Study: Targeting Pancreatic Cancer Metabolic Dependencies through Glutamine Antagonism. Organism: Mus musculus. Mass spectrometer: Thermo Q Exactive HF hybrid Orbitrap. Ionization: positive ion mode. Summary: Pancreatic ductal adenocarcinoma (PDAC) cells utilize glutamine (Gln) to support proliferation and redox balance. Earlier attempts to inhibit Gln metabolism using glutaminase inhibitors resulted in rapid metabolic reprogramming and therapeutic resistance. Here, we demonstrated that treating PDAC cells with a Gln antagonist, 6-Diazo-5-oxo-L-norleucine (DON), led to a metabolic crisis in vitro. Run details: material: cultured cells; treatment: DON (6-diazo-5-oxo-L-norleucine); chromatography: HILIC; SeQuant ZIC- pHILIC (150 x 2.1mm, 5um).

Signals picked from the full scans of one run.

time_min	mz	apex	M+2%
15.01	487.538	5.8e4	-
15.01	121.882	4.4e4	-
15.01	236.073	4.3e4	-
15.01	121.896	3.6e4	-
15.01	213.122	3.5e4	-
15.03	279.569	3.8e4	-
15.03	262.906	3.5e4	-
15.03	428.274	3.4e4	-
15.05	578.118	1.1e5	-
15.05	104.096	6.0e4	-
15.05	906.491	5.6e4	-
15.05	118.086	4.5e4	-
15.05	474.174	3.6e4	-
15.08	104.089	2.1e5	-
15.08	100.112	5.9e4	-
15.08	250.074	4.6e4	-
15.12	212.149	7.7e4	-
15.12	285.068	6.7e4	-
15.14	75.100	5.0e4	-
15.14	116.071	4.6e4	-
15.14	260.196	4.6e4	-
15.14	287.027	3.4e4	-
15.16	228.196	6.6e4	-
15.16	128.954	5.1e4	-
15.16	100.076	4.1e4	-
15.18	205.155	2.0e5	-
15.18	265.111	7.5e4	-
15.18	330.072	6.5e4	-
15.20	121.863	4.9e4	-
15.20	250.061	3.7e4	-
15.20	179.110	3.6e4	-
15.20	165.113	3.4e4	-
15.22	499.114	4.6e4	-
15.22	831.195	3.6e4	-
15.22	131.118	3.5e4	-
15.22	122.071	3.4e4	-
15.25	109.076	5.3e4	-
15.27	212.040	1.2e5	-
15.27	212.152	1.0e5	-
15.27	121.888	4.3e4	-
